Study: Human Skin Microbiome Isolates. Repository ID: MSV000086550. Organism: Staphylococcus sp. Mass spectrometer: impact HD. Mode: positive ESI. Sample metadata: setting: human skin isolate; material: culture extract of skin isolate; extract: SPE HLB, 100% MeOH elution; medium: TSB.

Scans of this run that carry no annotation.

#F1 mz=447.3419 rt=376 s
strong (>30%): 148.9991
medium (5-30%): 85.0673 95.0545 109.0712 167.0119 311.2816 312.2821 444.3304 445.3134 445.3629 445.3995
weak (<5%): 150.0020 195.0775 445.2637 447.3373

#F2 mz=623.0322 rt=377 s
strong (>30%): 477.9854 540.0038 558.0141 623.0316
medium (5-30%): 289.9303 331.9431 351.9511 353.9465 393.9642 413.9703 415.9661 455.9820 457.9783 475.9887 541.0059
weak (<5%): 269.9235 290.9160 291.9255 329.9482 333.9392 373.9556 395.9597

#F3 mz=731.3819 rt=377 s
strong (>30%): 194.9827 731.3831
medium (5-30%): 537.4848 675.3311 714.3861 728.0099 728.5082 729.5684
weak (<5%): 83.0516 176.9719 211.1192 341.2635 365.1252 469.3191 477.3118 520.2830 557.4562 644.0103 687.4492 715.3789 728.6917 729.5062

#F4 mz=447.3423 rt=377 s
strong (>30%): 148.9991
medium (5-30%): 85.0697 150.0034 311.2815 444.3349 445.3133 447.3377
weak (<5%): 172.9709 263.2072 312.2863 444.4456

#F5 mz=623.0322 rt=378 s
strong (>30%): 477.9863 540.0040 558.0158 623.0320
medium (5-30%): 289.9303 331.9435 351.9516 353.9457 393.9640 413.9705 415.9671 455.9826 457.9789 475.9901 541.0070
weak (<5%): 125.9646 269.9236 290.9148 291.9263 333.9401 373.9556 395.9597

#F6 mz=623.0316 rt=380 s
strong (>30%): 477.9854 540.0037 558.0155 623.0315
medium (5-30%): 269.9235 289.9307 331.9440 351.9508 353.9473 393.9628 413.9703 415.9670 455.9832 457.9779 475.9894 541.0059
weak (<5%): 125.9645 287.9348 290.9150 329.9487 373.9553 478.9839

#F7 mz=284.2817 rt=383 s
strong (>30%): 284.2820
medium (5-30%): 88.0433 102.0612
weak (<5%): 83.0520 89.0463 95.0561 111.0530 116.0789 134.0725 172.1463 214.2002

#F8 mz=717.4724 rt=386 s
strong (>30%): 194.9831
medium (5-30%): 195.9851 523.4707 524.4744
weak (<5%): 109.0722 545.4515 715.4755 715.5433

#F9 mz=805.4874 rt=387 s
strong (>30%): 283.0059
medium (5-30%): 284.0081 523.4694 524.4699 805.4873
weak (<5%): 285.0079

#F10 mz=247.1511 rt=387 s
strong (>30%): 124.0593 148.0632
medium (5-30%): 98.0292 120.0523 125.0640 154.0496 165.0903
weak (<5%): 83.0272 107.0285

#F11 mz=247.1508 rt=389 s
strong (>30%): 124.0594
medium (5-30%): 98.0300 107.0312 120.0524 148.0626 154.0499 165.0922
weak (<5%): 83.0262 245.1072

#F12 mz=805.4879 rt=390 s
strong (>30%): 283.0056
medium (5-30%): 284.0086 523.4679 524.4752 805.4862
weak (<5%): 545.4515

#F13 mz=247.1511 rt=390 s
strong (>30%): 124.0597
medium (5-30%): 103.0246 107.0314 120.0545 125.0610 148.0627 154.0500
weak (<5%): 121.0562 149.0659 165.0911

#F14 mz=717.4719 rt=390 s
strong (>30%): 194.9830
medium (5-30%): 523.4678 524.4731
weak (<5%): 195.9887 545.4509

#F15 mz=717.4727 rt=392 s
strong (>30%): 194.9827
medium (5-30%): 523.4674 524.4731
weak (<5%): 545.4534

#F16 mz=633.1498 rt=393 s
strong (>30%): 633.1502
medium (5-30%): 286.9936 301.0484 355.0595 356.0601 357.0565
weak (<5%): 73.0117 223.0449 225.0305 227.0240 283.2494 284.9995 285.9977 299.0515 300.0504 311.2816 358.0580 359.0188 360.0185 361.0163 373.0916 631.4798

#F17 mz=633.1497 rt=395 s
strong (>30%): 633.1497
medium (5-30%): 223.0462 224.0454 225.0414 284.9995 286.9932 299.0500 301.0483 355.0612 356.0600 357.0585 358.0594 361.0161
weak (<5%): 73.0121 226.0262 227.0215 285.9969 300.0486 359.0202 360.0200 373.0893 631.4470

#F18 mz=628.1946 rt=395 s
strong (>30%): 223.0466 225.0257 284.9961 299.0496 355.0604 356.0618
medium (5-30%): 73.0122 167.0324 224.0479 266.9846 281.0371 285.9967 297.0695 300.0512 301.0475 357.0581 359.0194 360.0175 371.0918 372.0916 429.0837 625.0328

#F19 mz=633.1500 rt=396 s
strong (>30%): 633.1507
medium (5-30%): 223.0483 225.0380 284.9955 299.0490 300.0496 301.0481 355.0610 356.0630 357.0577 361.0162
weak (<5%): 73.0116 224.0480 226.0268 227.0215 285.9960 286.9953 302.0483 358.0596 359.0176 373.0908 631.4402

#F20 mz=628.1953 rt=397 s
strong (>30%): 223.0467 284.9973 299.0495 355.0609 356.0617
medium (5-30%): 73.0125 149.0216 167.0308 224.0491 225.0258 266.9866 281.0393 283.2497 286.9925 300.0501 341.0087 357.0551 359.0200 360.0214 371.0940 429.0795 625.0363

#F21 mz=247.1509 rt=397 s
strong (>30%): 124.0592
medium (5-30%): 98.0284 103.0254 107.0322 120.0533 125.0615 148.0613 154.0489 165.0921
weak (<5%): 70.0306

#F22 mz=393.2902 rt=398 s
strong (>30%): 148.9991 393.2902
medium (5-30%): 177.0659 281.1643 307.1374 391.2747

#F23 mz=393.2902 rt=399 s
strong (>30%): 148.9988 393.2905
medium (5-30%): 281.1583 391.1893 391.2715
weak (<5%): 134.0706

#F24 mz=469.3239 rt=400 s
strong (>30%): 469.3224
medium (5-30%): 329.1624 380.3820 467.3562
weak (<5%): 170.9815 171.0408 181.0990 209.0646 227.1860 339.3121 467.2413 467.2961

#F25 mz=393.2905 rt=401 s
strong (>30%): 148.9988 393.2889
medium (5-30%): 150.0073 177.0680 391.2741
weak (<5%): 179.0878 279.1458 391.1646 391.2031

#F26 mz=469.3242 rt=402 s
strong (>30%): 469.3214
medium (5-30%): 109.0732 323.1391 329.1620 339.3170 380.3828 381.3809 466.2116 466.4287 467.2331 467.2633 467.3381

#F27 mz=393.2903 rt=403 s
strong (>30%): 148.9994 393.2899
medium (5-30%): 150.0007 391.2752
weak (<5%): 167.0134 281.1540 391.1954

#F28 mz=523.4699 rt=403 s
strong (>30%): 95.0548 109.0726 137.1070 523.4673
medium (5-30%): 81.0364 85.0685 97.0707 111.0894 121.0753 123.0896 177.0906 207.1915 270.3050 283.2480 298.3372 483.3366 520.4363 521.2327 521.2953 521.3407 521.3839 521.4460

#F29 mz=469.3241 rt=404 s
strong (>30%): 469.3212
medium (5-30%): 188.9967 305.1184 329.1217 329.1576 361.1842 380.3784 417.2495 467.2503 467.3652
weak (<5%): 141.1008 249.0514 283.2495 330.1632 339.3140 381.3803 466.3283 466.5252 467.2983

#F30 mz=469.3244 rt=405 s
strong (>30%): 361.1833 469.3233
medium (5-30%): 170.9881 249.0538 305.1167 329.1587 380.3815 381.3856 417.2478 466.3229
weak (<5%): 123.0151 230.2311 330.1644 466.4361 466.4896 466.5280 467.2217 467.2752 467.3071

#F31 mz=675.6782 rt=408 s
strong (>30%): 338.3315 339.3346
medium (5-30%): 97.0704 109.0721 111.0888 114.0628 128.0806 135.0903 149.1076 163.1243 303.2923 304.2962 321.3039 322.3079 509.4552
weak (<5%): 83.0525 123.0891 142.0974 156.1159 177.1428 226.1996 340.3364

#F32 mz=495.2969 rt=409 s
strong (>30%): 495.2966
medium (5-30%): 109.0730 493.3493
weak (<5%): 81.0364 95.0539 97.0709 123.0900 137.1090 177.0921 219.0964 267.1006 493.2148 493.2800

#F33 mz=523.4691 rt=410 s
strong (>30%): 95.0545 97.0702 109.0724 521.4194 523.4653
medium (5-30%): 81.0356 85.0693 121.0759 123.0907 124.0911 137.1056 298.3368 481.2779 482.2933 483.3431 520.4044 521.3035 521.3622

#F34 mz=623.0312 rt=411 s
strong (>30%): 477.9848 540.0037 558.0151 623.0312
medium (5-30%): 269.9224 289.9298 331.9430 351.9512 393.9629 413.9702 415.9663 455.9821 457.9763 475.9887 541.0057
weak (<5%): 329.9479

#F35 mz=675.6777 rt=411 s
strong (>30%): 321.3046 338.3322
medium (5-30%): 83.0519 95.0539 97.0708 100.0458 109.0725 111.0878 114.0637 125.1045 128.0800 135.0905 137.1067 142.0980 149.1090 303.2930 304.2970 322.3089 339.3338 340.3425 509.4534 673.4936

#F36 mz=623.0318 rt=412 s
strong (>30%): 477.9850 540.0036 558.0150 623.0315
medium (5-30%): 289.9303 331.9430 351.9501 393.9630 413.9698 415.9654 455.9831 457.9776 475.9891 541.0059
weak (<5%): 269.9234 291.9260 329.9478 333.9395 395.9606 559.0175

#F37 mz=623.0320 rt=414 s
strong (>30%): 477.9853 540.0040 558.0150 623.0314
medium (5-30%): 289.9299 331.9436 351.9507 393.9627 395.9595 413.9705 415.9663 455.9824 457.9791 475.9894 541.0062
weak (<5%): 287.9346 290.9146 291.9267 329.9477 333.9411 353.9460 373.9557

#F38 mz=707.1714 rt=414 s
strong (>30%): 194.9829 707.1698
medium (5-30%): 223.0457 355.0614 356.0604 357.0593 361.0190 509.4536 510.4604 704.4586
weak (<5%): 195.9880 284.9970 286.9936 299.0487 300.0496 301.0476 358.0583 359.0171 360.0197 373.0908 431.0779 537.4839

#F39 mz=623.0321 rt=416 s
strong (>30%): 477.9854 540.0039 558.0146 623.0323
medium (5-30%): 252.0710 289.9307 331.9441 351.9505 353.9465 393.9635 413.9703 415.9665 455.9822 457.9775 475.9897 541.0062
weak (<5%): 125.9646 269.9225 287.9349 290.9158 329.9474 373.9557

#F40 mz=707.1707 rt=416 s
strong (>30%): 194.9828 707.1700
medium (5-30%): 195.9866 223.0451 299.0527 355.0623 356.0620 357.0593 509.4526 510.4574 704.4608
weak (<5%): 196.9877 225.0416 284.9943 286.9946 300.0517 301.0476 358.0614 359.0193 361.0165 431.0831 537.4857

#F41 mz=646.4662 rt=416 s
strong (>30%): 646.4660
medium (5-30%): 534.3378
weak (<5%): 109.0721 120.9388 422.2188 517.3097 523.4688 524.4709 535.3411 536.3499 545.4525 643.4344 643.4774 643.5339 644.4794

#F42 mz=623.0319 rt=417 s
strong (>30%): 477.9852 540.0037 558.0145 623.0320
medium (5-30%): 252.0710 289.9308 331.9430 351.9507 353.9460 393.9627 413.9702 415.9650 455.9826 457.9780 475.9891 541.0051
weak (<5%): 269.9234 287.9351 290.9160 291.9264 373.9555 395.9580

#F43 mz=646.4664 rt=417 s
strong (>30%): 646.4659
medium (5-30%): 534.3389
weak (<5%): 404.1975 422.2093 517.3091 523.4689 524.4678 535.3438 536.3487 545.4537 643.4680 644.4872

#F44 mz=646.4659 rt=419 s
strong (>30%): 646.4654
medium (5-30%): 534.3384
weak (<5%): 404.2014 422.2094 517.3165 523.4677 535.3409 536.3461 643.4349

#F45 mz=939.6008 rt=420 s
strong (>30%): 939.6009
medium (5-30%): 937.5856
weak (<5%): 194.9849 198.9529 251.1148 415.1679 416.1783 471.2329 527.2897 528.3051 582.2387 601.5228 603.5340 637.3044 639.3123 661.4151 725.4496 732.4169 873.5662 874.5538 937.1788 937.6835

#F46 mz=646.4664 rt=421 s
strong (>30%): 646.4659
medium (5-30%): 534.3384
weak (<5%): 422.2149 517.3151 523.4670 524.4747 535.3412 536.3557 545.4547 643.3780 643.4286 643.4911 643.5273 644.4323 644.5547 644.8486

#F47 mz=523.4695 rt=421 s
strong (>30%): 95.0552 109.0708 123.0900 523.4687
medium (5-30%): 71.0501 81.0351 83.0533 85.0698 97.0720 137.1068 207.1929 283.2482 293.1627 393.1616 520.4255 521.2979 521.3449 521.4143 521.4592

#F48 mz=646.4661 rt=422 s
strong (>30%): 646.4663
medium (5-30%): 534.3387
weak (<5%): 123.0148 255.2231 404.1987 422.2106 517.3174 519.3149 523.4702 524.4904 535.3399 536.3500 545.4516 642.9227 643.4338 643.4793 643.5388 644.3992 644.5631

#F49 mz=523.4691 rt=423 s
strong (>30%): 123.0891 523.4677
medium (5-30%): 81.0378 83.0521 85.0688 95.0554 109.0756 123.0169 137.1061 151.1260 171.0417 207.1931 271.2068 285.2270 299.2444 357.1320 483.3405 520.4012 520.4706 521.3066 521.4121 521.4521

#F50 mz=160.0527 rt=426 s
strong (>30%): 130.0388 132.0537 143.0474 160.0519
medium (5-30%): 115.0253 117.0290 131.0444 133.0565 142.0399 144.0460
weak (<5%): 91.0213 104.0196 140.0255

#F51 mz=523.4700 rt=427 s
strong (>30%): 95.0542 109.0724 523.4705
medium (5-30%): 71.0541 81.0375 83.0544 85.0688 97.0717 111.0885 123.0892 137.1070 151.1239 207.1953 235.1154 270.2986 283.2460 298.3391 299.2447 351.1646 520.4000 521.3434 521.4142

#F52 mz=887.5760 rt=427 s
strong (>30%): 887.5758
weak (<5%): 194.9825 509.4498 523.4708 645.3431 717.4699 718.4735 725.4296 739.4577 885.4637

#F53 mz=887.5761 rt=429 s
strong (>30%): 887.5740
medium (5-30%): 194.9835
weak (<5%): 111.0861 198.9498 369.2492 509.4555 523.4708 524.4708 645.3333 646.3502 659.3661 717.4711 718.4764 725.4382 725.5217 739.4589 740.4559 884.6172 885.5305 885.7247

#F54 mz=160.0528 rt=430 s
strong (>30%): 130.0386 132.0540 143.0480 160.0528
medium (5-30%): 115.0255 117.0290 131.0439 142.0396
weak (<5%): 103.0245 128.0227 158.0355

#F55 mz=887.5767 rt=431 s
strong (>30%): 887.5751
medium (5-30%): 194.9838
weak (<5%): 198.9527 295.0995 299.2464 523.4689 524.4802 631.3326 632.3268 645.3448 659.3637 717.4657 718.4791 725.4346 739.4496 740.4582 885.5650

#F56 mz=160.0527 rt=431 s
strong (>30%): 130.0387 132.0551 143.0480 160.0529
medium (5-30%): 91.0224 115.0263 117.0292 131.0445
weak (<5%): 90.0141 116.0213 118.0345 142.0374 158.0408 158.1284

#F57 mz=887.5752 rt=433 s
strong (>30%): 887.5748
medium (5-30%): 194.9836 717.4713
weak (<5%): 475.2345 509.4492 523.4728 524.4747 545.4545 631.3258 632.3387 645.3456 659.3577 660.3629 718.4728 719.4771 725.4325 726.4393 739.4521 741.4584 885.5667

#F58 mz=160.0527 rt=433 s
strong (>30%): 130.0387 160.0517
medium (5-30%): 115.0265 117.0290 131.0418 132.0541 142.0401 143.0486
weak (<5%): 133.0558 158.0356

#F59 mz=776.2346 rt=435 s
strong (>30%): 223.0464 299.0493 355.0602 356.0600 359.0196
medium (5-30%): 149.0198 167.0336 225.0262 281.0370 284.9968 297.0717 300.0506 301.0481 341.0074 357.0596 360.0206 361.0172 371.0930 372.0925 429.0823 430.0838 445.1127

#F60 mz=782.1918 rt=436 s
strong (>30%): 782.1910
medium (5-30%): 105.0403 122.0686 124.0597 299.0508 301.0453 355.0615 356.0610 357.0582 358.0603 359.0204 360.0197 361.0162 551.3276 663.4536
weak (<5%): 223.0482 284.9955 300.0496 373.0887 495.2639 523.4715 607.3896

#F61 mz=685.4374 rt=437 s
strong (>30%): 685.4367
weak (<5%): 510.4543

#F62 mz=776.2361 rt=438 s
strong (>30%): 223.0458 299.0492 355.0609 356.0617 359.0199
medium (5-30%): 149.0215 225.0256 281.0376 284.9964 297.0689 300.0504 301.0495 341.0074 357.0583 360.0206 361.0179 371.0925 372.0950 373.0822 429.0822 430.0834 445.1138

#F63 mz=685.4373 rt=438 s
strong (>30%): 685.4370
weak (<5%): 510.4563
